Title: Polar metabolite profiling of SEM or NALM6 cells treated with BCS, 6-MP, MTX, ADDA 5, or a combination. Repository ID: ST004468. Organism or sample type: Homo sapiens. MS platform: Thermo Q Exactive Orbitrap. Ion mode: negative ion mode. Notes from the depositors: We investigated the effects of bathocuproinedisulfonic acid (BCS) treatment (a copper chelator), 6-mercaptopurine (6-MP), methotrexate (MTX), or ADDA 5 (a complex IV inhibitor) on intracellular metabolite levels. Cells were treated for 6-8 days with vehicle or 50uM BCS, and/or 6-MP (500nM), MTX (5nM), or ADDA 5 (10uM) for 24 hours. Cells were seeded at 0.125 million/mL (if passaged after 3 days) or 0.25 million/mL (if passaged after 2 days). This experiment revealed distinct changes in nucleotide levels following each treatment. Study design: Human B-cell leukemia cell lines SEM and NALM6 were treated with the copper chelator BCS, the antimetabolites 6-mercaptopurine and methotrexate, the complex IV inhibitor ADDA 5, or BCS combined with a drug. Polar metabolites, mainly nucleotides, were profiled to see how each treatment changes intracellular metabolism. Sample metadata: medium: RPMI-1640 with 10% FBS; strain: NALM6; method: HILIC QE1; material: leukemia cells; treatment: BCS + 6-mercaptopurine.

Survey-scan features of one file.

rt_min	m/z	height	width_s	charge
0.11	128.035	3.9e6	18	-
0.16	248.974	3.7e6	3	1
0.25	248.974	1.2e6	6	-
0.35	248.974	5.7e5	4	-
0.38	146.966	6.1e5	6	-
0.48	76.988	1.8e6	16	-
0.50	73.017	3.2e6	15	1
0.50	115.004	1.3e6	91	-
0.50	85.004	8.6e5	18	-
0.60	146.966	6.3e5	64	-
0.65	76.988	1.9e6	24	-
0.80	257.982	1.3e6	3	1
0.80	395.969	9.3e5	85	1
0.83	106.996	8.6e5	76	-
0.93	88.004	1.2e6	24	-
1.00	88.988	1.1e6	38	-
1.00	99.009	7.8e5	38	-
1.03	135.030	2.6e6	93	-
1.03	105.019	2.3e6	74	1
1.03	80.965	2.1e6	17	-
1.03	75.009	9.5e5	97	-
1.03	136.041	9.2e5	84	-
1.03	166.015	7.8e5	90	-
1.03	117.019	7.6e5	84	-
1.03	89.025	7.6e5	99	-
1.03	101.025	5.4e5	79	-
1.03	86.025	5.3e5	80	-
1.03	100.986	4.7e5	57	-
1.14	76.988	1.1e6	15	-
1.18	257.982	1.4e6	3	1
1.60	172.958	6.5e5	69	-
1.76	128.035	4.6e6	90	-
1.76	183.013	4.9e5	93	-
1.79	410.997	4.5e5	8	-
1.87	484.307	3.6e6	4	1
1.87	654.304	2.7e6	4	1
1.87	788.547	2.5e6	6	1
1.87	883.536	1.4e6	6	1
1.87	810.531	1.1e6	6	1
1.87	766.541	1.1e6	6	1
1.87	534.304	1.1e6	5	-
1.87	834.531	8.6e5	6	1
1.87	812.547	8.4e5	6	-
1.87	747.520	8.2e5	5	1
1.87	819.521	7.6e5	6	1
1.87	242.177	7.4e5	9	1
1.87	836.545	6.9e5	6	1
1.87	434.310	6.2e5	4	1
1.87	722.515	5.5e5	6	-
1.87	473.284	5.3e5	3	1
1.87	786.531	4.8e5	6	1
1.87	760.516	4.6e5	6	1
1.87	456.275	4.2e5	4	1
1.90	820.573	4.5e5	5	-
1.98	394.966	6.3e6	5	-
1.98	265.029	5.8e6	5	1
1.98	210.041	4.8e6	5	-
1.98	245.972	4.5e6	3	-
1.98	152.989	4.4e6	11	-
1.98	275.980	4.2e6	5	-
1.98	276.988	4.1e6	9	1
1.98	325.185	4.0e6	3	1
1.98	447.135	3.8e6	6	1
1.98	281.249	3.7e6	3	1
1.98	265.148	3.6e6	4	1
1.98	410.002	3.1e6	4	-
1.98	438.992	2.8e6	4	1
1.98	391.025	2.8e6	8	1
1.98	260.993	2.8e6	10	1
1.98	311.169	2.8e6	4	1
1.98	394.007	2.5e6	4	-
1.98	259.985	2.5e6	5	-
1.98	224.003	2.4e6	5	-
1.98	257.982	2.4e6	4	-
1.98	485.993	2.4e6	11	-
1.98	227.202	2.2e6	4	-
1.98	420.034	2.2e6	10	-
1.98	154.981	1.9e6	6	-
1.98	482.255	1.9e6	5	2
1.98	241.218	1.7e6	5	1
1.98	682.013	1.5e6	6	1
1.98	85.004	1.5e6	88	-
1.98	279.160	1.5e6	11	-
1.98	269.249	1.5e6	3	-
1.98	110.991	1.4e6	6	-
1.98	506.979	1.4e6	7	-
1.98	289.998	1.4e6	5	-
1.98	698.008	1.3e6	5	-
1.98	106.041	1.3e6	5	-
1.98	337.013	1.2e6	10	-
1.98	297.154	1.1e6	6	-
1.98	168.984	1.1e6	13	-
1.98	269.213	1.1e6	4	-
1.98	248.080	1.0e6	5	-
1.98	268.983	1.0e6	5	-
1.98	303.233	9.6e5	6	-
1.98	388.061	9.5e5	7	-
1.98	341.061	9.3e5	6	-
1.98	339.201	9.0e5	6	-
1.98	395.002	8.9e5	5	-
1.98	248.582	8.2e5	5	-
1.98	363.978	8.2e5	11	-
1.98	382.998	8.2e5	10	-
1.98	253.218	7.8e5	6	-
1.98	483.260	7.5e5	5	-
1.98	416.948	7.5e5	8	-
1.98	334.002	7.4e5	10	-
1.98	201.982	7.1e5	5	-
1.98	312.291	6.9e5	10	-
1.98	229.977	6.5e5	5	-
1.98	251.096	6.4e5	6	-
1.98	225.010	6.4e5	5	-
1.98	305.019	6.3e5	10	-
1.98	317.144	5.8e5	5	-
1.98	297.244	5.8e5	5	-
1.98	626.273	5.3e5	11	-
1.98	316.011	5.3e5	6	-
1.98	288.016	5.2e5	5	-
1.98	177.031	5.1e5	42	-
1.98	303.016	4.6e5	5	-
1.98	249.186	4.4e5	3	-
1.98	512.992	4.4e5	10	-
1.98	289.024	4.4e5	5	-
1.98	277.976	4.2e5	5	-
2.00	408.981	2.8e6	9	1
2.00	290.991	8.0e5	10	-
2.00	396.961	5.7e5	4	-
2.00	271.228	5.4e5	10	-
2.00	473.074	4.9e5	10	-
2.00	257.990	4.7e5	6	-
2.00	184.979	4.3e5	8	-
2.00	299.260	4.3e5	6	-
2.05	503.974	7.9e5	11	-
2.05	528.274	6.7e5	11	1
2.06	456.975	1.9e6	10	1
2.06	393.023	1.7e6	8	1
2.06	349.978	1.3e6	5	-
2.06	227.166	6.8e5	6	-
2.06	200.998	5.7e5	14	-
2.06	332.975	5.5e5	7	-
2.06	336.328	5.3e5	8	-
2.06	379.047	5.2e5	11	-
2.06	321.002	4.6e5	27	-
2.06	251.483	4.6e5	6	-
2.07	318.998	5.1e5	10	-
2.07	639.900	4.9e5	7	-
2.08	210.041	6.2e6	6	-
2.08	171.139	5.8e6	6	-
2.08	245.972	3.6e6	3	-
2.08	123.999	3.1e6	6	-
2.08	199.171	2.3e6	6	-
2.08	299.115	2.2e6	3	1
2.08	154.981	2.1e6	6	-
2.08	106.041	2.0e6	5	-
2.08	334.033	1.8e6	5	1
2.08	288.045	1.7e6	3	-
2.08	212.003	1.6e6	5	-
2.08	185.969	1.6e6	5	-
2.08	229.959	1.4e6	4	-
2.08	269.140	1.4e6	4	-
2.08	193.008	1.3e6	11	-
2.08	185.155	1.3e6	5	-
2.08	83.025	1.2e6	82	-
2.08	239.129	1.2e6	5	-
2.08	255.114	1.2e6	5	-
2.08	239.060	1.0e6	4	-
2.08	289.980	8.6e5	6	-
2.08	395.001	8.3e5	5	-
2.08	289.998	8.0e5	7	-
2.08	277.181	8.0e5	11	-
2.08	498.290	7.7e5	7	-
2.08	329.126	7.7e5	5	-
2.08	249.150	7.4e5	6	-
2.08	229.017	7.3e5	8	-
2.08	410.996	7.2e5	8	-
2.08	551.957	6.7e5	8	-
2.08	223.029	6.7e5	5	-
2.08	295.156	6.4e5	5	-
2.08	270.208	6.2e5	5	-
2.08	199.134	6.0e5	8	-
2.08	253.145	5.9e5	5	-
2.08	213.150	5.9e5	8	-
2.08	486.996	5.9e5	13	-
2.08	325.166	5.8e5	5	-
2.08	370.007	5.7e5	6	-
2.08	284.260	5.7e5	13	-
2.08	240.034	5.6e5	6	-
2.08	763.563	5.5e5	13	-
2.08	332.985	5.4e5	5	-
2.08	317.061	5.1e5	6	-
2.08	229.976	5.0e5	5	-
2.08	138.986	5.0e5	13	-
2.08	427.072	4.6e5	7	-
2.08	481.998	4.5e5	5	-
2.08	255.197	4.5e5	6	-
2.08	256.056	4.4e5	13	-
2.13	500.279	9.3e5	11	1
2.13	197.003	4.6e5	11	-
2.15	376.062	4.0e6	6	-
2.15	333.092	3.9e6	9	1
